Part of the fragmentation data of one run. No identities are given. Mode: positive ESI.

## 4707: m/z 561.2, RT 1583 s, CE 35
data = [(543.4,1.000),(340.2,0.602),(460.2,0.368),(471.5,0.208),(489.5,0.202),(396.0,0.092),(358.2,0.059),(544.3,0.030)]

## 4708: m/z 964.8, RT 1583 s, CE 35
data = [(799.0,1.000),(900.6,0.272),(946.4,0.256),(799.7,0.234),(910.2,0.224),(613.8,0.222),(733.4,0.202),(515.3,0.189),(921.1,0.182),(485.4,0.156),(514.2,0.151),(794.4,0.135),(928.4,0.129),(720.9,0.122),(688.5,0.091),(635.8,0.068),(721.5,0.068),(665.4,0.059),(314.1,0.050),(882.0,0.045)]

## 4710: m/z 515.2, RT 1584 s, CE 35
data = [(302.1,1.000)]

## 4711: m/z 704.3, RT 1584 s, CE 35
data = [(539.3,1.000),(538.6,0.383),(478.4,0.202),(479.8,0.199),(511.0,0.197),(581.7,0.181),(411.5,0.165),(631.3,0.128),(640.5,0.127),(350.0,0.114),(584.3,0.096),(388.2,0.096),(669.2,0.095),(338.3,0.088),(513.6,0.088),(476.4,0.076),(606.3,0.076),(342.3,0.069),(599.2,0.066),(520.8,0.060),(573.6,0.051),(686.7,0.051)]

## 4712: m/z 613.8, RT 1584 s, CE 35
data = [(448.1,1.000),(595.4,0.490),(449.0,0.464),(530.9,0.378),(441.8,0.348),(524.2,0.307),(532.0,0.242),(447.0,0.228),(319.5,0.221),(534.3,0.155),(569.5,0.147),(567.4,0.144),(323.5,0.142),(481.8,0.101),(429.3,0.097),(552.4,0.087),(528.4,0.082),(394.2,0.081),(450.4,0.051),(251.5,0.046)]

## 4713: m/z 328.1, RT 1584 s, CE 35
data = [(310.1,1.000)]

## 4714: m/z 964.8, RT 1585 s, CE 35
data = [(799.3,1.000),(721.6,0.752),(370.4,0.546),(575.2,0.409),(719.8,0.362),(946.3,0.353),(481.1,0.342),(902.7,0.312),(636.4,0.119),(825.7,0.112),(919.9,0.082)]

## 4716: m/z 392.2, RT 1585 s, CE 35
data = [(227.1,1.000),(166.0,0.552),(120.0,0.068)]

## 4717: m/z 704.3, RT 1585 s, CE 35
data = [(538.9,1.000),(539.5,0.485),(557.4,0.427),(478.2,0.423),(537.0,0.226),(651.0,0.223),(501.7,0.194),(593.6,0.180),(668.0,0.170),(480.0,0.152),(504.3,0.090),(621.0,0.087),(476.3,0.053),(658.1,0.053)]

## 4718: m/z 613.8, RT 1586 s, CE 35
data = [(448.1,1.000),(449.2,0.758),(521.7,0.459),(531.0,0.328),(595.5,0.326),(451.2,0.230),(480.3,0.173),(403.4,0.168),(455.4,0.154),(481.4,0.149),(367.3,0.141),(579.5,0.141),(386.4,0.130),(534.1,0.120),(292.3,0.119),(523.3,0.101),(387.1,0.094),(235.2,0.073),(400.1,0.073),(477.4,0.073),(333.2,0.055),(388.1,0.047)]

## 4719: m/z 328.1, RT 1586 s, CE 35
data = [(310.1,1.000)]

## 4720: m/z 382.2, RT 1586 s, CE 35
data = [(217.2,1.000),(199.9,0.171),(165.9,0.119),(370.2,0.097),(364.2,0.055),(147.3,0.039),(365.1,0.036)]

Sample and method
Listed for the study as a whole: food metagenome, blank sample
Mass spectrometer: LTQ-FT (Thermo Fisher Scientific)
This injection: food: Cheese (Parmesan); organism: food metagenome
Data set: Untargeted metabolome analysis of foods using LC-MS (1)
